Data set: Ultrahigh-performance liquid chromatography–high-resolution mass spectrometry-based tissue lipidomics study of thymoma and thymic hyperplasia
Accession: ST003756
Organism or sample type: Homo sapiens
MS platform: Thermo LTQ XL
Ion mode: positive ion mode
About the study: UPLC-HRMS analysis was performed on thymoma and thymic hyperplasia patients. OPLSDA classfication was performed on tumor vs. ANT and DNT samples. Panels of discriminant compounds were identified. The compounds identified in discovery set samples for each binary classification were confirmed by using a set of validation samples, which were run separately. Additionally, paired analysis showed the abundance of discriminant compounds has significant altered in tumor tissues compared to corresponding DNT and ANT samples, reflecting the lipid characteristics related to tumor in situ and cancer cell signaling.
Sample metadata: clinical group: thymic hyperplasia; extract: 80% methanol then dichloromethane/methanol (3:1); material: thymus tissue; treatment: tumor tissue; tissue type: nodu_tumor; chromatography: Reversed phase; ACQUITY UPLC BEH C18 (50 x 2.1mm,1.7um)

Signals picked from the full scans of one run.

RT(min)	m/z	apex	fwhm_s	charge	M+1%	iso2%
7.81	102.127	5.4e5	9	-	-	-
7.81	118.086	1.2e5	5	-	-	-
7.81	663.454	1.1e5	10	-	-	-
7.83	680.482	1.2e6	12	1	44	5
7.83	708.513	5.9e5	11	1	44	6
7.89	744.592	1.3e6	14	1	41	6
7.91	118.086	1.3e5	17	-	-	-
7.94	121.122	2.2e5	12	-	-	-
7.97	770.607	8.8e5	13	1	38	-
7.99	102.127	5.8e5	12	-	-	-
8.00	814.559	1.2e5	13	-	-	-
8.02	608.525	9.0e4	10	1	29	6
8.07	538.520	1.0e6	10	1	35	3
8.07	102.127	4.9e5	5	-	-	-
8.08	560.501	1.0e5	9	1	25	5
8.10	700.530	1.6e6	13	1	43	5
8.14	734.572	1.1e7	13	1	44	10
8.14	756.551	8.9e4	10	1	33	-
8.17	731.609	1.4e6	13	1	43	5
8.22	726.546	5.5e5	12	1	27	5
8.31	760.588	1.7e7	15	1	47	12
8.31	782.567	2.2e5	13	1	36	-
8.36	121.122	2.5e5	24	-	-	-
8.36	760.553	8.6e4	17	1	61	-
8.36	760.628	7.5e4	8	1	25	19
8.37	810.603	7.2e6	14	1	52	13
8.37	757.624	2.2e5	10	1	27	6
8.40	836.616	2.5e5	12	1	43	8
8.44	634.541	3.6e5	10	1	27	5
8.44	810.578	6.4e4	5	-	-	-
8.45	121.122	2.3e5	7	-	-	-
8.51	102.127	5.0e5	13	-	-	-
8.61	102.127	5.4e5	8	-	-	-
8.64	726.545	3.5e5	16	1	30	-
8.64	121.122	2.1e5	9	-	-	-
8.73	813.619	9.7e4	15	-	-	-
8.78	786.603	1.6e7	16	1	50	14
8.78	809.584	6.8e4	13	-	-	-
8.78	738.543	6.2e4	12	-	-	-
8.81	787.629	6.3e4	16	1	21	30
8.83	808.582	1.8e5	13	-	-	-
8.83	786.576	1.4e5	5	1	45	15
8.83	786.637	1.2e5	10	1	51	12
8.83	786.628	1.0e5	20	1	59	14
8.84	786.564	8.6e4	13	1	51	23
8.89	718.539	3.3e5	11	1	30	5
8.89	121.122	2.4e5	6	-	-	-
8.92	102.127	5.0e5	23	-	-	-
8.95	768.557	1.6e6	13	1	45	7
8.97	121.122	2.4e5	5	-	-	-
9.08	102.127	5.6e5	10	-	-	-
9.17	102.127	5.3e5	4	-	-	-
9.20	102.127	5.6e5	11	-	-	-
9.27	718.576	7.6e5	15	1	38	5
9.28	790.561	8.8e5	15	1	34	6
9.28	121.122	2.3e5	9	-	-	-
9.28	776.560	1.3e5	11	1	33	7
9.32	836.615	7.9e4	14	1	40	9
9.33	752.561	4.4e5	12	1	37	6
9.35	684.204	4.7e5	11	1	49	29
9.38	744.591	7.8e5	15	1	43	5
9.38	794.607	3.0e5	12	1	33	6
9.40	744.558	1.2e6	13	1	40	5
9.41	748.585	7.2e4	16	1	36	10
9.43	812.618	2.3e6	16	1	50	9
9.44	102.127	5.0e5	4	-	-	-
9.47	102.127	5.5e5	4	-	-	-
9.56	774.601	8.9e4	16	1	39	8
9.57	102.127	5.5e5	4	-	-	-
9.60	118.086	1.4e5	27	-	-	-
9.65	720.592	6.4e5	19	1	36	-
9.75	102.127	6.2e5	15	-	-	-
9.78	746.608	6.3e5	21	1	40	-
9.85	102.127	6.0e5	4	-	-	-
9.88	102.127	6.0e5	14	-	-	-
9.88	796.622	2.3e5	15	1	35	7
9.90	770.608	1.0e6	20	1	45	-
9.98	121.122	2.2e5	16	-	-	-
10.04	102.127	6.0e5	6	-	-	-
10.04	770.571	1.2e5	11	1	34	5
10.08	132.102	1.3e5	5	-	-	-
10.09	189.102	6.9e4	447	-	-	-
10.11	752.561	2.8e6	16	1	47	10
10.11	702.545	5.4e5	15	1	39	-
10.11	118.086	1.4e5	26	-	-	-
10.16	778.575	1.5e5	14	1	33	8
10.19	102.127	5.7e5	9	-	-	-
10.21	422.303	1.8e5	226	-	-	-
10.21	838.632	1.5e5	14	1	45	11
10.25	102.127	5.9e5	7	-	-	-
10.30	121.122	2.1e5	7	-	-	-
10.38	610.541	6.6e5	15	1	38	4
10.38	615.496	1.8e5	11	1	24	4
10.38	631.470	1.1e5	13	1	32	3
10.40	102.127	6.1e5	10	-	-	-
10.42	772.623	3.0e5	18	1	33	-
10.45	138.055	1.2e5	267	-	-	-
10.47	118.086	1.3e5	12	-	-	-
10.48	102.127	5.9e5	4	-	-	-
10.53	102.127	6.2e5	8	-	-	-
10.53	657.485	6.5e4	14	1	37	5
10.55	636.557	6.0e5	15	1	39	3
10.55	641.511	8.0e4	14	1	35	-
10.57	121.122	2.0e5	7	-	-	-
10.68	728.561	1.7e6	16	1	45	7
10.71	186.044	1.1e5	54	-	-	-
10.73	132.102	1.2e5	33	-	-	-
10.75	102.127	5.9e5	14	-	-	-
10.76	762.603	1.3e6	17	1	44	6
10.78	102.127	5.5e5	4	-	-	-
10.79	759.640	1.2e6	18	1	45	6
10.81	102.127	5.4e5	4	-	-	-
10.81	121.122	2.2e5	17	-	-	-
10.91	102.127	6.1e5	7	-	-	-
10.91	118.086	1.4e5	27	-	-	-
10.91	132.102	1.4e5	39	1	3	-
10.92	789.622	1.6e6	18	1	22	-
10.92	811.671	8.3e5	20	1	45	7
10.94	102.127	5.8e5	5	-	-	-
10.97	788.619	3.3e6	19	-	-	-
11.00	121.122	2.3e5	10	-	-	-
11.02	102.127	5.7e5	6	-	-	-
11.04	138.055	1.1e5	44	-	-	-
11.05	102.127	5.8e5	7	-	-	-
11.07	785.656	8.6e5	20	1	43	6
11.12	102.127	5.8e5	5	-	-	-
11.17	121.122	2.2e5	10	-	-	-
11.20	102.127	6.0e5	8	-	-	-
11.26	102.127	6.6e5	10	-	-	-
11.26	814.632	1.4e5	32	1	36	-
11.26	118.086	1.3e5	13	-	-	-
11.28	121.122	2.1e5	4	-	-	-
11.36	121.122	2.1e5	8	-	-	-
11.36	138.055	1.1e5	18	-	-	-
11.41	102.127	6.8e5	4	-	-	-
11.41	754.575	1.5e5	14	1	39	7
11.45	102.127	6.7e5	4	-	-	-
11.48	121.122	2.1e5	10	-	-	-
11.53	102.127	6.6e5	8	-	-	-
11.60	102.127	6.3e5	3	-	-	-
11.60	121.122	2.0e5	7	-	-	-
11.60	138.055	1.1e5	6	-	-	-
11.61	118.086	1.3e5	6	-	-	-
11.65	102.127	6.5e5	4	-	-	-
11.66	138.055	1.1e5	7	-	-	-
11.68	121.122	2.1e5	7	-	-	-
11.71	102.127	6.2e5	5	-	-	-
11.71	746.572	5.5e5	16	1	38	4
11.80	138.055	1.1e5	9	-	-	-
11.81	102.127	6.5e5	14	-	-	-
11.83	118.086	1.3e5	9	-	-	-
11.83	132.102	1.2e5	9	-	-	-
11.85	174.160	9.9e4	179	-	-	-
11.90	102.127	6.8e5	8	-	-	-
11.91	121.122	2.1e5	18	-	-	-
11.96	102.127	6.5e5	5	-	-	-
12.00	102.127	6.9e5	4	-	-	-
12.00	186.044	1.2e5	149	-	-	-
12.08	102.127	6.8e5	8	-	-	-
12.15	102.127	7.3e5	12	-	-	-
12.25	121.122	2.2e5	4	-	-	-
12.25	138.055	1.2e5	26	-	-	-
12.26	780.591	1.5e5	13	1	36	8
12.33	758.222	6.3e4	13	-	-	-
12.35	102.127	6.5e5	5	-	-	-
12.35	772.621	8.9e4	21	-	-	-
12.37	773.652	6.3e4	22	1	43	-
12.38	102.127	6.8e5	9	-	-	-
12.38	121.122	2.0e5	11	-	-	-
12.40	118.086	1.3e5	7	-	-	-
12.43	132.102	1.2e5	31	-	-	-
12.45	138.055	1.1e5	9	-	-	-
12.50	118.086	1.3e5	7	-	-	-
12.55	121.122	2.1e5	10	-	-	-
12.57	132.102	1.2e5	11	-	-	-
12.58	102.127	6.8e5	11	-	-	-
12.67	118.086	1.3e5	9	-	-	-
12.70	102.127	6.8e5	16	-	-	-
12.70	748.621	8.2e4	21	1	30	5
12.75	121.122	2.1e5	17	-	-	-
12.75	799.669	1.0e5	20	1	33	10
12.77	138.055	1.1e5	32	-	-	-
12.80	118.086	1.2e5	9	-	-	-
12.84	102.127	6.7e5	3	-	-	-
12.89	102.127	6.6e5	4	-	-	-
12.92	118.086	1.3e5	17	-	-	-
12.96	612.556	8.1e4	14	1	28	4
12.97	102.127	6.8e5	12	-	-	-
13.02	121.122	2.1e5	14	-	-	-
13.06	102.127	6.3e5	4	-	-	-
13.09	102.127	6.6e5	4	-	-	-
13.09	121.122	2.0e5	4	-	-	-
13.11	138.055	1.1e5	8	-	-	-
13.12	638.572	7.2e4	14	1	28	6
13.14	102.127	6.9e5	4	-	-	-
13.17	121.122	2.1e5	13	-	-	-
13.22	118.086	1.2e5	7	-	-	-
13.24	102.127	7.0e5	8	-	-	-
13.24	132.102	1.2e5	14	-	-	-
13.24	731.578	9.8e4	15	1	14	3
